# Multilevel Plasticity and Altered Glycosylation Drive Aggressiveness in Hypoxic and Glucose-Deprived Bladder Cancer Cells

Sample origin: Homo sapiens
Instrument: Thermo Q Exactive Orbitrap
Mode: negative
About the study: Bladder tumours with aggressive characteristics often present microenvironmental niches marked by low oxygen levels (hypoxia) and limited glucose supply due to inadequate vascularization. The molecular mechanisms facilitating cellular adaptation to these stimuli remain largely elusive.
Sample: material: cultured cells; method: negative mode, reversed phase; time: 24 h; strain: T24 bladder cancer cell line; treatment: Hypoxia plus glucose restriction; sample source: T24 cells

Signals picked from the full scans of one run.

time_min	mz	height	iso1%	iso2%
13.17	276.995	5.0e4	-	-
13.17	461.268	4.9e4	-	-
13.20	746.516	2.3e5	-	-
13.20	570.468	2.0e5	39	37
13.20	580.497	1.5e5	-	-
13.20	224.060	1.2e5	-	-
13.20	365.238	6.8e4	-	-
13.20	156.991	6.7e4	-	-
13.20	145.086	4.4e4	-	-
13.20	285.009	4.1e4	-	-
13.22	143.922	1.5e5	-	-
13.22	136.898	4.8e4	-	-
13.24	172.958	4.1e4	-	-
13.26	144.985	6.6e4	-	-
13.26	273.021	5.9e4	-	-
13.26	834.569	4.4e4	-	-
13.26	199.049	3.6e4	-	-
13.29	273.128	1.3e5	-	-
13.29	103.003	8.3e4	-	-
13.29	749.532	7.1e4	-	-
13.29	154.965	5.7e4	-	-
13.29	182.980	4.6e4	-	-
13.29	230.987	4.1e4	-	-
13.31	297.281	1.3e5	-	-
13.31	766.517	4.7e4	-	-
13.31	217.849	4.1e4	-	-
13.33	156.991	8.2e4	-	-
13.33	372.989	4.2e4	-	-
13.33	160.015	3.9e4	-	-
13.33	153.868	3.7e4	-	-
13.33	145.051	3.3e4	-	-
13.35	116.933	1.1e5	-	-
13.35	509.329	6.2e4	-	-
13.35	212.979	5.7e4	-	-
13.35	199.850	3.7e4	-	-
13.35	118.019	3.5e4	-	-
13.37	183.042	4.2e4	-	-
13.37	101.980	4.0e4	-	-
13.40	128.996	1.8e5	-	-
13.40	96.019	1.2e5	-	-
13.40	135.043	4.3e4	-	-
13.40	505.230	4.0e4	-	-
13.42	522.324	4.6e5	36	-
13.42	148.906	4.1e5	-	-
13.42	505.334	1.2e5	-	-
13.42	369.879	5.6e4	-	-
13.42	137.035	4.6e4	-	-
13.42	134.035	4.4e4	-	-
13.42	134.890	4.3e4	-	-
13.44	495.305	8.6e4	-	-
13.44	459.329	5.7e4	-	-
13.44	829.583	4.0e4	-	-
13.46	164.021	3.8e5	-	-
13.46	127.926	8.7e4	-	-
13.46	294.983	5.2e4	-	-
13.46	246.805	5.2e4	-	-
13.46	186.914	4.1e4	-	-
13.48	146.018	4.9e4	-	-
13.48	163.026	4.4e4	-	-
13.48	135.953	4.0e4	-	-
13.48	202.009	3.7e4	-	-
13.48	190.037	3.5e4	-	-
13.51	765.530	6.8e4	-	-
13.53	448.275	8.3e4	-	-
13.55	179.032	2.9e5	-	-
13.55	111.002	5.8e4	-	-
13.55	269.249	4.9e4	-	-
13.57	349.243	1.9e5	-	-
13.57	127.996	7.1e4	-	-
13.57	160.015	4.1e4	-	-
13.60	156.991	7.4e4	-	-
13.60	152.009	5.9e4	-	-
13.60	248.964	4.7e4	-	-
13.60	114.925	4.3e4	-	-
13.62	135.030	4.3e5	-	-
13.62	241.073	6.3e4	-	-
13.62	208.098	4.3e4	-	-
13.64	166.993	9.6e4	-	-
13.64	600.326	5.0e4	-	-
13.66	116.933	1.1e5	-	-
13.66	375.258	4.6e4	-	-
13.66	136.898	4.5e4	-	-
13.66	169.087	3.8e4	-	-
13.66	137.046	3.7e4	-	-
13.66	113.023	3.5e4	-	-
13.68	127.926	9.7e4	-	-
13.68	194.856	4.5e4	-	-
13.68	348.870	3.8e4	-	-
13.71	95.975	1.3e5	-	-
13.73	834.569	4.5e4	-	-
13.73	244.807	4.0e4	-	-
13.75	297.244	4.2e4	-	-
13.75	127.000	4.1e4	-	-
13.77	180.016	4.0e4	-	-
13.80	625.518	1.8e5	40	-
13.80	599.322	1.4e5	-	-
13.80	598.500	5.0e4	-	-
13.80	209.969	4.7e4	-	-
13.80	186.017	4.2e4	-	-
13.80	183.042	4.1e4	-	-
